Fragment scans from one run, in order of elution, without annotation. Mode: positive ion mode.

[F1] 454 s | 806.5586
[157.100,0.014]
[215.146,0.006]
[760.513,0.006]
[777.537,0.139]
[778.037,0.075]
[778.543,0.030]
[787.037,0.006]
[789.525,0.008]
[789.872,0.008]
[804.206,0.028]
[804.541,0.035]
[804.874,0.025]
[805.048,0.006]
[806.558,1.000]

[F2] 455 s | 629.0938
[172.957,0.013]
[254.967,0.012]
[608.742,0.037]
[609.074,0.024]
[609.411,0.323]
[609.746,0.284]
[610.078,0.162]
[610.417,0.072]
[610.749,0.036]
[629.092,1.000]

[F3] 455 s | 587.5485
[104.964,0.012]
[172.958,0.010]
[184.869,0.005]
[186.978,0.007]
[214.950,0.007]
[252.862,0.006]
[254.967,0.006]
[371.161,0.007]
[519.260,0.108]
[520.260,0.031]
[587.548,1.000]

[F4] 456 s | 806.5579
[157.101,0.018]
[777.532,0.039]
[778.035,0.024]
[778.537,0.009]
[804.206,0.011]
[804.539,0.020]
[804.872,0.014]
[806.557,1.000]

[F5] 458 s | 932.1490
[806.553,0.037]
[807.059,0.034]
[872.252,0.042]
[872.586,0.054]
[872.920,0.047]
[902.625,0.414]
[903.129,0.386]
[903.629,0.148]
[904.131,0.047]
[906.279,0.037]
[906.610,0.059]
[906.951,0.040]
[930.640,0.125]
[932.150,1.000]

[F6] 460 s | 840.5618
[806.558,1.000]
[807.060,0.890]
[807.562,0.500]
[808.065,0.216]
[808.563,0.060]
[823.555,0.040]
[836.582,0.205]
[837.083,0.254]
[837.588,0.094]
[838.078,0.045]
[838.229,0.049]
[838.563,0.106]
[838.895,0.063]

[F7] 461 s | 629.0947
[117.064,0.006]
[175.113,0.007]
[233.158,0.005]
[447.288,0.005]
[609.076,0.009]
[609.412,0.056]
[609.749,0.046]
[610.078,0.021]
[610.418,0.010]
[627.413,0.007]
[629.094,1.000]

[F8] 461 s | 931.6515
[806.561,0.032]
[807.061,0.029]
[841.917,0.021]
[872.588,0.027]
[876.934,0.018]
[877.256,0.021]
[902.629,0.125]
[903.128,0.085]
[903.632,0.039]
[906.280,0.031]
[906.613,0.036]
[906.946,0.031]
[907.285,0.021]
[931.650,1.000]

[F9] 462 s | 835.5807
[685.439,0.037]
[774.859,0.020]
[775.194,0.028]
[775.527,0.019]
[806.559,0.358]
[807.062,0.263]
[807.563,0.093]
[808.068,0.027]
[808.881,0.035]
[809.216,0.088]
[809.550,0.104]
[809.884,0.046]
[833.564,0.018]
[835.581,1.000]

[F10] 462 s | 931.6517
[806.562,0.012]
[807.065,0.015]
[872.260,0.012]
[872.600,0.014]
[877.264,0.023]
[877.595,0.017]
[902.629,0.053]
[903.131,0.041]
[903.634,0.019]
[906.278,0.020]
[906.614,0.032]
[906.946,0.021]
[907.281,0.014]
[931.651,1.000]

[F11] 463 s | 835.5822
[157.100,0.023]
[685.443,0.028]
[775.191,0.020]
[779.859,0.013]
[806.561,0.272]
[807.063,0.196]
[807.562,0.077]
[808.067,0.013]
[808.883,0.021]
[809.216,0.081]
[809.548,0.079]
[809.886,0.044]
[833.556,0.013]
[835.582,1.000]

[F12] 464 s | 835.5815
[157.100,0.021]
[685.437,0.025]
[686.436,0.011]
[779.522,0.013]
[806.560,0.147]
[807.060,0.106]
[807.562,0.037]
[808.881,0.022]
[809.215,0.051]
[809.547,0.036]
[809.881,0.023]
[813.889,0.016]
[833.558,0.017]
[835.582,1.000]

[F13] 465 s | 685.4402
[519.258,0.015]
[628.758,0.069]
[629.094,0.095]
[629.432,0.051]
[629.759,0.036]
[647.364,0.076]
[648.370,0.028]
[662.778,0.029]
[663.116,0.029]
[663.454,0.018]
[682.128,0.016]
[682.453,0.016]
[683.125,0.014]
[685.438,1.000]

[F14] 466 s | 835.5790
[157.100,0.021]
[685.436,0.022]
[779.860,0.013]
[780.192,0.010]
[806.559,0.058]
[807.060,0.048]
[807.558,0.014]
[808.874,0.012]
[809.211,0.049]
[809.547,0.028]
[809.880,0.014]
[814.549,0.010]
[833.566,0.011]
[835.578,1.000]

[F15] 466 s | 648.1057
[608.417,0.018]
[628.087,0.035]
[628.416,0.035]
[628.760,0.411]
[629.093,0.383]
[629.426,0.224]
[629.761,0.098]
[630.100,0.041]
[644.771,0.015]
[648.106,1.000]

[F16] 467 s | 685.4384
[519.260,0.016]
[628.421,0.015]
[628.760,0.062]
[629.093,0.091]
[629.431,0.045]
[629.760,0.020]
[647.363,0.059]
[648.366,0.029]
[662.780,0.031]
[663.112,0.018]
[663.450,0.016]
[682.456,0.024]
[682.799,0.018]
[685.437,1.000]

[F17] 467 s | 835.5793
[157.100,0.018]
[685.438,0.011]
[686.440,0.011]
[779.857,0.010]
[806.561,0.021]
[807.054,0.010]
[809.212,0.020]
[809.548,0.016]
[809.877,0.011]
[813.882,0.011]
[814.219,0.011]
[814.552,0.011]
[833.558,0.010]
[835.579,1.000]

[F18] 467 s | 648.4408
[608.416,0.019]
[628.085,0.021]
[628.423,0.020]
[628.758,0.336]
[629.093,0.264]
[629.427,0.167]
[629.762,0.076]
[630.094,0.032]
[648.439,1.000]

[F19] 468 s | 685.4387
[519.256,0.016]
[628.757,0.074]
[629.094,0.069]
[629.427,0.058]
[629.765,0.014]
[647.364,0.052]
[648.360,0.023]
[662.783,0.026]
[663.119,0.037]
[663.452,0.026]
[682.128,0.023]
[682.460,0.043]
[682.790,0.020]
[685.437,1.000]

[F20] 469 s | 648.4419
[115.048,0.007]
[117.064,0.010]
[172.958,0.007]
[608.421,0.016]
[609.422,0.007]
[628.087,0.016]
[628.420,0.010]
[628.760,0.234]
[629.094,0.208]
[629.428,0.132]
[629.761,0.057]
[630.099,0.017]
[646.764,0.007]
[648.442,1.000]

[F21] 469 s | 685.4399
[628.759,0.048]
[629.096,0.061]
[629.430,0.029]
[629.766,0.017]
[647.365,0.031]
[648.365,0.014]
[662.783,0.043]
[663.116,0.049]
[663.447,0.026]
[663.782,0.015]
[682.131,0.028]
[682.460,0.039]
[682.795,0.043]
[685.438,1.000]

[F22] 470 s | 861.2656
[840.582,0.124]
[840.840,0.140]
[841.587,0.450]
[841.918,0.459]
[842.252,0.343]
[842.586,0.166]
[842.911,0.139]
[857.590,0.458]
[857.912,0.176]
[858.096,0.482]
[858.247,0.162]
[858.595,0.294]
[859.097,0.153]
[861.266,1.000]

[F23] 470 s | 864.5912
[835.581,0.669]
[836.082,0.397]
[841.584,0.390]
[841.919,0.504]
[842.252,0.386]
[842.588,0.183]
[860.932,0.684]
[861.267,1.000]
[861.599,0.770]
[861.935,0.415]
[862.258,0.406]
[862.588,0.433]
[862.919,0.333]
[864.601,0.885]

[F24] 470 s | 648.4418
[117.064,0.009]
[389.241,0.008]
[409.265,0.007]
[438.278,0.008]
[608.421,0.026]
[609.424,0.011]
[628.083,0.006]
[628.424,0.006]
[628.759,0.149]
[629.094,0.107]
[629.428,0.072]
[629.763,0.024]
[646.768,0.010]
[648.441,1.000]

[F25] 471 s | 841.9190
[779.863,0.020]
[780.195,0.018]
[794.204,0.030]
[794.539,0.030]
[794.870,0.022]
[806.557,0.020]
[823.557,0.022]
[823.816,0.018]
[838.082,0.052]
[838.320,0.033]
[838.576,0.041]
[840.082,0.124]
[840.332,0.234]
[841.919,1.000]

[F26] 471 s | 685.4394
[628.758,0.049]
[629.098,0.035]
[629.430,0.034]
[648.434,0.016]
[662.780,0.036]
[663.113,0.036]
[663.454,0.027]
[663.791,0.015]
[666.783,0.018]
[667.789,0.016]
[682.131,0.040]
[682.464,0.038]
[682.798,0.022]
[685.438,1.000]

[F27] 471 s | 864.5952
[835.582,0.513]
[836.082,0.374]
[841.585,0.350]
[841.920,0.482]
[842.253,0.297]
[842.584,0.155]
[860.932,0.591]
[861.266,0.999]
[861.600,0.788]
[861.934,0.395]
[862.257,0.396]
[862.588,0.439]
[862.919,0.325]
[864.602,1.000]

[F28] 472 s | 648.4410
[117.066,0.005]
[186.975,0.005]
[389.243,0.007]
[409.260,0.005]
[438.281,0.006]
[447.289,0.008]
[608.419,0.043]
[609.426,0.008]
[628.757,0.094]
[629.093,0.067]
[629.428,0.035]
[629.761,0.012]
[648.440,1.000]

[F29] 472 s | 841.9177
[779.527,0.023]
[779.864,0.021]
[780.528,0.021]
[794.201,0.026]
[794.536,0.040]
[814.219,0.021]
[824.049,0.022]
[838.082,0.062]
[838.313,0.021]
[838.566,0.035]
[839.547,0.028]
[840.080,0.139]
[840.331,0.249]
[841.917,1.000]

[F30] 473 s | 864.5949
[835.578,0.416]
[836.080,0.267]
[841.582,0.271]
[841.917,0.391]
[842.252,0.274]
[842.585,0.144]
[860.930,0.559]
[861.264,0.831]
[861.598,0.685]
[861.932,0.317]
[862.255,0.361]
[862.587,0.415]
[862.920,0.334]
[864.600,1.000]

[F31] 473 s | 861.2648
[840.336,0.084]
[840.584,0.135]
[840.833,0.108]
[841.583,0.396]
[841.917,0.393]
[842.251,0.312]
[842.583,0.132]
[842.915,0.080]
[843.240,0.076]
[857.589,0.161]
[858.093,0.163]
[858.242,0.070]
[858.596,0.123]
[861.264,1.000]

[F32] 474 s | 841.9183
[779.523,0.021]
[779.855,0.031]
[780.197,0.019]
[794.533,0.030]
[813.893,0.020]
[814.219,0.020]
[823.558,0.027]
[838.086,0.044]
[838.309,0.026]
[838.571,0.033]
[838.819,0.018]
[840.083,0.135]
[840.332,0.228]
[841.917,1.000]

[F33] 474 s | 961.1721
[835.577,0.014]
[836.077,0.015]
[876.924,0.016]
[877.262,0.021]
[911.623,0.015]
[931.648,0.064]
[932.150,0.059]
[932.649,0.025]
[957.999,0.032]
[958.338,0.021]
[958.669,0.024]
[959.003,0.022]
[959.658,0.127]
[961.171,1.000]

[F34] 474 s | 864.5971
[835.580,0.231]
[836.080,0.178]
[841.582,0.204]
[841.917,0.275]
[842.251,0.191]
[842.585,0.111]
[860.930,0.470]
[861.264,0.706]
[861.599,0.541]
[861.933,0.297]
[862.256,0.327]
[862.585,0.407]
[862.919,0.284]
[864.600,1.000]

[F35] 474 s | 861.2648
[814.217,0.075]
[840.584,0.151]
[840.830,0.071]
[841.086,0.068]
[841.584,0.300]
[841.917,0.345]
[842.248,0.220]
[842.586,0.135]
[842.916,0.081]
[843.242,0.069]
[857.588,0.090]
[858.094,0.106]
[858.595,0.085]
[861.264,1.000]

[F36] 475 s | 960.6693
[841.921,0.013]
[877.261,0.017]
[896.609,0.015]
[910.951,0.020]
[911.283,0.023]
[911.612,0.020]
[931.647,0.033]
[932.151,0.026]
[932.645,0.017]
[957.657,0.018]
[958.001,0.024]
[958.337,0.022]
[958.665,0.028]
[960.668,1.000]

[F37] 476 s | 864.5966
[835.579,0.138]
[836.080,0.111]
[841.582,0.168]
[841.917,0.193]
[842.253,0.188]
[842.585,0.081]
[860.930,0.468]
[861.264,0.667]
[861.598,0.514]
[861.933,0.271]
[862.255,0.303]
[862.586,0.393]
[862.919,0.314]
[864.600,1.000]

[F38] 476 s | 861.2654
[813.882,0.071]
[840.332,0.097]
[840.583,0.169]
[840.832,0.127]
[841.085,0.066]
[841.583,0.288]
[841.918,0.346]
[842.250,0.224]
[842.584,0.115]
[842.914,0.061]
[857.584,0.063]
[858.590,0.057]
[859.598,0.056]
[861.265,1.000]

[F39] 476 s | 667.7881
[519.260,0.043]
[647.432,0.048]
[647.769,0.053]
[648.105,0.729]
[648.439,0.618]
[648.773,0.329]
[649.107,0.133]
[649.446,0.031]
[651.691,0.025]
[665.352,0.030]
[665.947,0.033]
[666.205,0.072]
[667.787,1.000]

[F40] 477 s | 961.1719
[861.602,0.010]
[877.260,0.011]
[880.612,0.010]
[896.609,0.011]
[911.276,0.018]
[911.620,0.016]
[931.644,0.017]
[932.151,0.017]
[957.663,0.011]
[957.999,0.018]
[958.335,0.020]
[958.669,0.024]
[959.655,0.091]
[961.171,1.000]

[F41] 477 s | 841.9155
[780.199,0.022]
[794.541,0.024]
[813.877,0.034]
[814.219,0.024]
[823.552,0.027]
[823.807,0.027]
[838.076,0.028]
[838.228,0.025]
[838.316,0.039]
[838.563,0.050]
[838.899,0.029]
[840.083,0.157]
[840.329,0.319]
[841.917,1.000]

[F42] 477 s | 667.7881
[519.259,0.028]
[647.436,0.039]
[647.766,0.026]
[648.105,0.574]
[648.440,0.547]
[648.774,0.301]
[649.111,0.131]
[649.443,0.046]
[651.691,0.025]
[664.438,0.018]
[665.355,0.018]
[665.952,0.044]
[666.204,0.056]
[667.788,1.000]

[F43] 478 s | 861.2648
[813.553,0.063]
[813.881,0.059]
[814.221,0.058]
[840.331,0.096]
[840.582,0.113]
[840.830,0.072]
[841.083,0.072]
[841.580,0.227]
[841.916,0.296]
[842.251,0.188]
[842.584,0.108]
[842.916,0.062]
[858.593,0.059]
[861.263,1.000]

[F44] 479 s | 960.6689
[117.064,0.012]
[841.906,0.012]
[842.252,0.010]
[864.600,0.012]
[896.610,0.012]
[910.945,0.018]
[911.279,0.014]
[911.617,0.014]
[931.651,0.012]
[957.662,0.018]
[957.997,0.021]
[958.336,0.025]
[958.669,0.024]
[960.669,1.000]

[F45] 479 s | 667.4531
[519.257,0.023]
[647.430,0.021]
[647.769,0.021]
[648.106,0.379]
[648.440,0.412]
[648.775,0.238]
[649.111,0.104]
[649.441,0.032]
[663.941,0.013]
[665.350,0.023]
[665.950,0.032]
[667.454,1.000]

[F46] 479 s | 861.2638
[157.100,0.043]
[813.885,0.066]
[840.331,0.081]
[840.581,0.101]
[840.831,0.078]
[841.084,0.057]
[841.582,0.258]
[841.917,0.287]
[842.252,0.188]
[842.585,0.111]
[858.594,0.056]
[859.099,0.058]
[859.587,0.080]
[861.265,1.000]

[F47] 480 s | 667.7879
[519.258,0.021]
[647.769,0.022]
[648.105,0.370]
[648.440,0.335]
[648.775,0.167]
[649.108,0.079]
[649.444,0.031]
[665.354,0.017]
[665.952,0.032]
[666.202,0.029]
[667.788,1.000]

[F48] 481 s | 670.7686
[648.107,0.273]
[648.441,0.278]
[648.775,0.176]
[649.108,0.088]
[649.442,0.032]
[667.113,0.040]
[667.454,0.805]
[667.788,1.000]
[668.122,0.631]
[668.457,0.250]
[668.791,0.104]

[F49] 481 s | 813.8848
[760.514,0.052]
[765.181,0.081]
[765.517,0.063]
[789.528,0.076]
[789.869,0.074]
[790.201,0.060]
[794.537,0.066]
[811.052,0.069]
[811.311,0.125]
[811.560,0.176]
[811.808,0.082]
[812.059,0.077]
[812.304,0.123]
[813.884,1.000]

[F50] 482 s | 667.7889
[409.261,0.009]
[438.277,0.010]
[519.259,0.020]
[647.439,0.009]
[647.774,0.010]
[648.106,0.281]
[648.439,0.219]
[648.775,0.123]
[649.109,0.063]
[649.443,0.019]
[651.688,0.011]
[665.951,0.032]
[666.198,0.034]
[667.787,1.000]

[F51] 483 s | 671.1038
[648.104,0.219]
[648.440,0.242]
[648.774,0.152]
[649.110,0.076]
[667.453,0.436]
[667.788,1.000]
[668.122,0.674]
[668.456,0.334]
[668.792,0.121]
[669.123,0.034]

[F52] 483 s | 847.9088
[685.438,0.085]
[790.202,0.035]
[798.872,0.052]
[799.206,0.091]
[799.546,0.079]
[802.285,0.036]
[802.530,0.037]
[813.775,0.036]
[827.304,0.036]
[828.237,0.035]
[828.558,0.068]
[828.892,0.082]
[844.585,0.035]
[847.905,1.000]

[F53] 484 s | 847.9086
[685.436,0.080]
[686.452,0.073]
[789.855,0.051]
[794.203,0.065]
[798.870,0.055]
[799.212,0.136]
[799.539,0.096]
[802.530,0.043]
[811.557,0.045]
[828.224,0.053]
[828.555,0.050]
[828.899,0.045]
[845.572,0.054]
[847.908,1.000]

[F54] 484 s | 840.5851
[799.212,0.147]
[813.889,0.178]
[814.219,0.280]
[814.550,0.189]
[836.587,0.167]
[837.086,0.264]
[837.575,0.249]
[837.821,0.248]
[838.068,0.164]
[838.315,0.178]
[838.565,0.391]
[838.900,0.139]
[839.065,0.130]
[840.583,1.000]

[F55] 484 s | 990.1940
[864.603,0.034]
[865.102,0.022]
[865.608,0.029]
[911.616,0.021]
[930.294,0.033]
[930.628,0.065]
[930.966,0.053]
[931.305,0.029]
[960.672,0.185]
[961.172,0.212]
[961.673,0.097]
[962.177,0.039]
[988.679,0.132]
[990.193,1.000]

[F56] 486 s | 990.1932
[175.112,0.020]
[865.102,0.024]
[930.291,0.026]
[930.630,0.073]
[930.962,0.054]
[931.298,0.023]
[945.976,0.021]
[953.163,0.023]
[960.670,0.141]
[961.176,0.123]
[961.673,0.049]
[962.176,0.025]
[988.687,0.138]
[990.192,1.000]

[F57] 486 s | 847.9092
[685.435,0.059]
[794.207,0.032]
[798.878,0.053]
[799.208,0.091]
[799.546,0.044]
[799.870,0.033]
[801.792,0.034]
[802.292,0.038]
[802.527,0.039]
[812.312,0.031]
[812.552,0.037]
[823.555,0.030]
[845.562,0.034]
[847.909,1.000]

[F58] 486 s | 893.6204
[832.897,0.066]
[833.564,0.082]
[841.579,0.076]
[841.918,0.076]
[842.254,0.063]
[847.909,0.069]
[864.601,0.239]
[865.103,0.175]
[865.603,0.079]
[867.257,0.072]
[890.281,0.095]
[890.612,0.076]
[890.949,0.077]
[893.621,1.000]

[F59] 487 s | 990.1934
[117.065,0.023]
[865.095,0.021]
[930.302,0.029]
[930.633,0.070]
[930.963,0.041]
[931.295,0.043]
[945.307,0.021]
[945.631,0.017]
[960.670,0.069]
[961.174,0.080]
[961.671,0.030]
[964.649,0.034]
[988.686,0.100]
[990.193,1.000]

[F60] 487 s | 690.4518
[666.780,0.115]
[667.113,0.108]
[667.453,0.927]
[667.788,1.000]
[668.123,0.503]
[668.455,0.258]
[668.792,0.105]
[686.800,0.303]
[687.135,0.763]
[687.468,0.680]
[687.805,0.251]
[688.139,0.089]
[688.217,0.036]
[688.463,0.083]

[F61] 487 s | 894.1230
[832.901,0.052]
[833.232,0.074]
[833.564,0.053]
[841.584,0.071]
[841.918,0.078]
[842.254,0.055]
[847.574,0.054]
[847.910,0.057]
[864.600,0.184]
[865.101,0.184]
[865.610,0.062]
[890.616,0.059]
[890.949,0.079]
[894.123,1.000]

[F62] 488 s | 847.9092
[667.453,0.041]
[667.790,0.055]
[685.439,0.081]
[784.209,0.035]
[798.873,0.052]
[799.205,0.098]
[799.540,0.115]
[802.029,0.061]
[802.282,0.039]
[811.814,0.042]
[823.547,0.052]
[823.895,0.043]
[846.301,0.049]
[847.909,1.000]

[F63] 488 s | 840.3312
[813.885,0.212]
[814.218,0.179]
[818.225,0.150]
[818.552,0.154]
[818.892,0.140]
[836.584,0.321]
[837.087,0.370]
[837.579,0.201]
[837.812,0.154]
[838.070,0.184]
[838.224,0.188]
[838.317,0.214]
[838.563,0.475]
[840.333,1.000]

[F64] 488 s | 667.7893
[175.114,0.006]
[380.239,0.006]
[389.244,0.007]
[447.288,0.007]
[505.332,0.006]
[648.107,0.023]
[648.438,0.019]
[648.777,0.015]
[651.439,0.006]
[651.692,0.008]
[651.946,0.008]
[665.950,0.018]
[666.206,0.024]
[667.789,1.000]

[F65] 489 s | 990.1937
[175.112,0.015]
[861.269,0.020]
[930.299,0.050]
[930.632,0.056]
[930.964,0.044]
[931.300,0.034]
[931.627,0.016]
[945.311,0.018]
[960.670,0.032]
[961.172,0.018]
[964.313,0.019]
[964.656,0.020]
[988.679,0.073]
[990.193,1.000]

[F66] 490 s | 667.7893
[175.113,0.007]
[409.259,0.005]
[438.285,0.006]
[447.286,0.006]
[467.300,0.005]
[519.259,0.006]
[648.104,0.013]
[648.439,0.009]
[651.691,0.006]
[665.952,0.021]
[666.202,0.025]
[667.788,1.000]

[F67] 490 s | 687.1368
[667.454,0.475]
[667.788,0.367]
[668.123,0.206]
[668.457,0.091]
[668.791,0.033]
[685.437,1.000]
[687.136,0.684]

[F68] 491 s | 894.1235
[832.897,0.051]
[833.231,0.060]
[833.568,0.046]
[841.577,0.035]
[841.916,0.039]
[842.249,0.039]
[847.908,0.029]
[854.841,0.036]
[867.258,0.028]
[867.587,0.046]
[867.918,0.031]
[890.614,0.032]
[890.944,0.029]
[894.125,1.000]

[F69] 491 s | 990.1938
[233.161,0.013]
[881.937,0.015]
[930.291,0.034]
[930.631,0.047]
[930.960,0.035]
[931.302,0.022]
[931.634,0.014]
[960.678,0.019]
[961.170,0.015]
[964.318,0.021]
[964.651,0.024]
[964.994,0.014]
[988.685,0.042]
[990.192,1.000]

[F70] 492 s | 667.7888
[157.081,0.006]
[389.246,0.006]
[409.260,0.006]
[438.284,0.006]
[467.306,0.005]
[505.330,0.006]
[648.770,0.005]
[651.690,0.006]
[651.941,0.006]
[665.953,0.021]
[666.205,0.022]
[667.789,1.000]

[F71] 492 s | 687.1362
[667.454,0.318]
[667.788,0.269]
[668.122,0.158]
[668.456,0.073]
[685.438,1.000]
[687.136,0.622]

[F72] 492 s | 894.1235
[832.896,0.036]
[833.237,0.047]
[833.567,0.037]
[833.898,0.037]
[841.583,0.031]
[841.915,0.033]
[842.254,0.021]
[848.247,0.021]
[854.836,0.028]
[867.259,0.021]
[867.588,0.030]
[867.927,0.022]
[890.614,0.028]
[894.125,1.000]

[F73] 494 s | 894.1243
[832.897,0.039]
[833.234,0.053]
[833.564,0.044]
[833.905,0.020]
[841.919,0.023]
[855.092,0.020]
[867.256,0.021]
[867.590,0.038]
[867.926,0.031]
[875.943,0.021]
[890.286,0.024]
[890.617,0.021]
[891.613,0.020]
[894.124,1.000]

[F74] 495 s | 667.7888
[117.065,0.007]
[175.111,0.007]
[389.241,0.008]
[409.259,0.008]
[447.288,0.006]
[467.302,0.009]
[519.257,0.008]
[651.697,0.010]
[651.944,0.006]
[665.443,0.006]
[665.701,0.007]
[665.950,0.028]
[666.205,0.038]
[667.788,1.000]

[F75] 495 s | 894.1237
[157.100,0.020]
[832.895,0.041]
[833.239,0.035]
[833.566,0.032]
[833.900,0.023]
[841.589,0.018]
[855.094,0.023]
[867.257,0.030]
[867.592,0.048]
[867.924,0.039]
[868.259,0.027]
[875.933,0.020]
[891.626,0.019]
[894.123,1.000]

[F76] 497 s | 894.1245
[157.099,0.025]
[832.899,0.038]
[833.232,0.041]
[833.555,0.024]
[841.917,0.021]
[854.839,0.022]
[867.253,0.033]
[867.588,0.048]
[867.924,0.027]
[868.263,0.026]
[875.938,0.024]
[890.607,0.021]
[890.960,0.021]
[894.123,1.000]

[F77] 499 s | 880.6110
[217.087,0.106]
[818.558,0.075]
[840.333,0.138]
[840.582,0.101]
[860.929,0.563]
[861.264,0.812]
[861.595,0.526]
[861.932,0.243]
[862.267,0.177]
[876.606,0.079]
[876.853,0.080]
[876.936,0.076]
[877.270,0.098]
[880.611,1.000]

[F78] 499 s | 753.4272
[88.082,0.067]
[685.437,1.000]
[686.441,0.471]
[686.801,0.031]
[687.137,0.035]
[687.442,0.118]
[750.175,0.124]
[750.511,0.126]
[750.843,0.078]
[751.181,0.051]

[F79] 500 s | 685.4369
[667.452,0.009]
[667.788,0.008]
[685.436,1.000]

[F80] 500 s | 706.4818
[495.262,0.077]
[551.327,0.140]
[607.391,0.184]
[608.392,0.086]
[663.456,0.196]
[686.130,0.121]
[686.460,0.092]
[686.799,0.821]
[687.134,0.788]
[687.470,0.479]
[687.804,0.181]
[688.136,0.065]
[703.469,0.079]
[706.482,1.000]

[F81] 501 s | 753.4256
[88.082,0.077]
[685.436,1.000]
[686.440,0.465]
[687.137,0.050]
[687.443,0.128]
[706.478,0.033]
[750.173,0.124]
[750.510,0.139]
[750.844,0.098]
[751.180,0.035]

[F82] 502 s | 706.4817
[495.263,0.073]
[551.326,0.112]
[607.389,0.149]
[608.390,0.059]
[663.452,0.152]
[664.458,0.055]
[686.126,0.063]
[686.464,0.064]
[686.800,0.669]
[687.134,0.628]
[687.469,0.308]
[687.804,0.177]
[688.135,0.071]
[706.481,1.000]

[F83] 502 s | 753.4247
[88.081,0.082]
[685.436,1.000]
[686.438,0.422]
[686.797,0.034]
[687.130,0.036]
[687.442,0.127]
[706.487,0.033]
[750.174,0.081]
[750.509,0.124]
[750.841,0.052]
[751.177,0.034]

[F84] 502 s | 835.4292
[685.436,1.000]
[686.439,0.404]
[687.441,0.115]
[832.896,0.060]
[833.228,0.098]
[833.564,0.087]

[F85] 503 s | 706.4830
[495.261,0.070]
[551.327,0.111]
[607.392,0.157]
[608.396,0.062]
[663.458,0.115]
[664.456,0.054]
[686.129,0.054]
[686.462,0.056]
[686.801,0.689]
[687.135,0.581]
[687.471,0.299]
[687.803,0.176]
[688.141,0.056]
[706.483,1.000]

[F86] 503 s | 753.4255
[88.081,0.062]
[685.437,1.000]
[686.440,0.460]
[687.445,0.129]
[750.174,0.067]
[750.512,0.067]
[750.843,0.054]

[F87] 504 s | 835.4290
[685.436,1.000]
[686.439,0.417]
[687.443,0.112]
[833.230,0.036]
[833.565,0.051]

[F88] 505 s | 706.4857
[495.262,0.062]
[551.328,0.082]
[552.330,0.041]
[607.393,0.131]
[608.395,0.051]
[663.455,0.113]
[664.454,0.048]
[686.466,0.034]
[686.802,0.565]
[687.135,0.467]
[687.471,0.307]
[687.804,0.135]
[688.140,0.051]
[706.484,1.000]

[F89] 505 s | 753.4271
[88.082,0.061]
[685.437,1.000]
[686.442,0.415]
[687.137,0.031]
[687.449,0.117]
[706.484,0.041]
[750.178,0.055]
[750.509,0.098]
[750.844,0.052]

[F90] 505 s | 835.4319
[685.438,1.000]
[686.441,0.457]
[687.445,0.113]
[832.895,0.034]
[833.232,0.039]
[833.565,0.036]

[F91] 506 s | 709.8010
[551.329,0.084]
[607.390,0.091]
[663.453,0.101]
[686.802,0.639]
[687.136,0.613]
[687.471,0.369]
[687.804,0.194]
[688.139,0.071]
[706.149,0.505]
[706.484,1.000]
[706.819,0.716]
[707.153,0.353]
[707.484,0.166]
[707.819,0.051]

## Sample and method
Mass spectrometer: impact HD
Preparation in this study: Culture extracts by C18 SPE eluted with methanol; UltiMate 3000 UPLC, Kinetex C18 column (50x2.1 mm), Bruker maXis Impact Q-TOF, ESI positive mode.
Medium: Nutrient Broth
Material: bacterial culture extract
Time: 48 h
Run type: medium control
Project: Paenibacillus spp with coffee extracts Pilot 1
